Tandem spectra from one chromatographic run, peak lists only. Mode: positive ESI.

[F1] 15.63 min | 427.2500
<mzs>56.028 78.034 88.979 114.140 167.105 315.119 331.171 393.005 400.841 427.247</mzs>
<intensities>49 48 52 53 109 107 62 58 65 1000</intensities>

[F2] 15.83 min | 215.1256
<mzs>90.948 133.930 149.961 151.941 157.027 158.927 167.972 173.985 174.977 215.126</mzs>
<intensities>67 60 130 137 86 60 76 67 64 1000</intensities>

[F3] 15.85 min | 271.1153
<mzs>57.070 71.086 76.063 158.154 197.858 230.141 271.115</mzs>
<intensities>66 111 52 194 55 66 1000</intensities>

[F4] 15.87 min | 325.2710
<mzs>57.070 59.050 85.950 101.035 154.169 182.056 216.091 217.232 233.899 325.271</mzs>
<intensities>83 88 59 59 73 66 71 75 100 1000</intensities>

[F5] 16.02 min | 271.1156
<mzs>56.937 176.973 230.141 271.115</mzs>
<intensities>30 48 55 1000</intensities>

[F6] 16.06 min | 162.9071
<mzs>55.935 84.960 105.034 121.016 139.026 139.982</mzs>
<intensities>136 894 607 227 185 1000</intensities>

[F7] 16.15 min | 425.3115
<mzs>59.050 68.883 90.977 150.879 158.849 158.964 220.935 288.922 425.311</mzs>
<intensities>38 28 243 31 26 69 132 71 1000</intensities>

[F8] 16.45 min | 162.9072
<mzs>84.960 90.948 105.034 112.966 113.963 121.016 139.027 139.982</mzs>
<intensities>655 154 1000 152 208 200 590 835</intensities>

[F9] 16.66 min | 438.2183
<mzs>55.935 71.930 72.937 73.945 89.060 90.948 107.950 113.964 113.976 128.963 129.971 131.974 131.987 133.966 136.953 141.959 142.007 146.974 149.961 151.977 159.969 185.998 201.993 239.150 266.170 310.158 342.149 392.184</mzs>
<intensities>215 116 253 46 137 302 60 578 153 105 182 110 174 44 49 1000 50 42 50 156 862 132 115 49 64 365 128 46</intensities>

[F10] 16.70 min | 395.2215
<mzs>79.889 89.060 109.027 116.972 116.985 131.001 136.074 145.015 158.996 162.990 170.996 173.011 174.990 177.006 185.012 189.006 195.068 203.021 209.085 213.042 313.166 331.178 332.185 349.190 354.192 367.198 385.332</mzs>
<intensities>62 123 65 284 153 132 63 107 165 89 124 554 542 361 136 674 84 163 95 119 298 1000 105 416 97 74 72</intensities>

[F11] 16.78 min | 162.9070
<mzs>56.966 67.997 68.095 70.879 84.960 90.977 105.034 121.017 139.027 139.983</mzs>
<intensities>183 186 193 171 819 253 1000 370 417 361</intensities>

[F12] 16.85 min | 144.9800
<mzs>59.061 62.930 81.014 84.960 85.040 90.020 100.112 103.956 116.972 118.968 121.966 122.020 122.970 144.982</mzs>
<intensities>29 169 31 44 68 14 10 102 34 24 1000 11 15 33</intensities>

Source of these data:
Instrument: Q-Exactive plus
Study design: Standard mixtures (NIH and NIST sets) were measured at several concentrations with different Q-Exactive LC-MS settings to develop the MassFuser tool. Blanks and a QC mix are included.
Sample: run type: standard; material: NIH standard mixture; method: MS1 resolution 17K, TOP8; dose: concentration level 4
Project: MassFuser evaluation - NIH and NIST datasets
